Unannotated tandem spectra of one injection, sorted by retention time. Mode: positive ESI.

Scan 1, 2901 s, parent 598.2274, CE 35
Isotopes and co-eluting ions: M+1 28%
434.269;1.00
416.272;0.28
435.253;0.22
252.231;0.17
270.145;0.12
452.327;0.12
417.335;0.06
455.192;0.04
554.325;0.04
453.306;0.03
271.299;0.02

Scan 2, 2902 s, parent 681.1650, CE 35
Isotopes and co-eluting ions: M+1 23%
301.103;1.00
549.150;0.45
595.096;0.09
286.069;0.09
463.125;0.05
505.174;0.04
258.043;0.02

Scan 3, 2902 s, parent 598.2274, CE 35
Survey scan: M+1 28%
434.320;1.00
416.225;0.35
252.135;0.17
270.204;0.16
452.247;0.12
554.342;0.04
455.084;0.04
408.366;0.02

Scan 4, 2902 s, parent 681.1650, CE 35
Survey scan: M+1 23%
301.126;1.00
549.163;0.48
302.092;0.17
550.170;0.12
286.144;0.09
595.100;0.08
463.145;0.04
505.137;0.04
596.168;0.03
258.048;0.02

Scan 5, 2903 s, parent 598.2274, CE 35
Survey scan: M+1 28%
434.234;1.00
416.212;0.30
435.234;0.21
252.092;0.17
270.142;0.14
452.298;0.12
417.328;0.07
455.247;0.04
554.343;0.04
271.115;0.02
453.365;0.02
288.241;0.02

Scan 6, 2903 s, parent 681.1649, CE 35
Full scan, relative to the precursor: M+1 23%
301.116;1.00
549.215;0.45
286.074;0.10
595.219;0.07
463.193;0.05
505.266;0.03
258.006;0.02
433.210;0.02

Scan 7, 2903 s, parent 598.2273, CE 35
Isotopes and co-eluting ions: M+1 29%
434.287;1.00
416.275;0.33
252.142;0.17
270.227;0.16
452.365;0.13
554.416;0.04
455.064;0.03

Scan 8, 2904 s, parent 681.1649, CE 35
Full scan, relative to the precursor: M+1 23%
301.127;1.00
549.195;0.47
302.145;0.21
550.145;0.16
286.089;0.09
595.205;0.06
463.109;0.05
505.103;0.04
258.029;0.03
596.339;0.03
287.180;0.02

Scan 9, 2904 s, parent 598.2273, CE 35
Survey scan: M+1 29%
434.285;1.00
416.214;0.25
435.243;0.20
252.153;0.15
270.149;0.13
452.288;0.10
417.319;0.05
554.460;0.03
455.294;0.03
453.349;0.02

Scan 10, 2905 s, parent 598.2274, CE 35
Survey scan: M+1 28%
434.227;1.00
416.237;0.32
252.110;0.18
270.244;0.15
452.272;0.13
554.448;0.05

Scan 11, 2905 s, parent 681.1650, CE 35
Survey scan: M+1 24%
301.092;1.00
549.157;0.47
550.148;0.15
302.171;0.14
286.079;0.09
595.125;0.08
463.100;0.05
505.161;0.03
258.183;0.03
433.187;0.02
596.271;0.02

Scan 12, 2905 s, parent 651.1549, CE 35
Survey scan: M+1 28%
271.124;1.00
519.146;0.60
433.168;0.06
565.119;0.05
475.155;0.03

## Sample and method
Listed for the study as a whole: Petroselinum crispum, blank sample
Acquired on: LTQ-FT (Thermo Fisher Scientific)
Sample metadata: cultivar: Paramount; tissue: shoot; organism: Petroselinum crispum; treatment: cultivation shelf grown
Data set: LC-MS analysis of parsley
Repository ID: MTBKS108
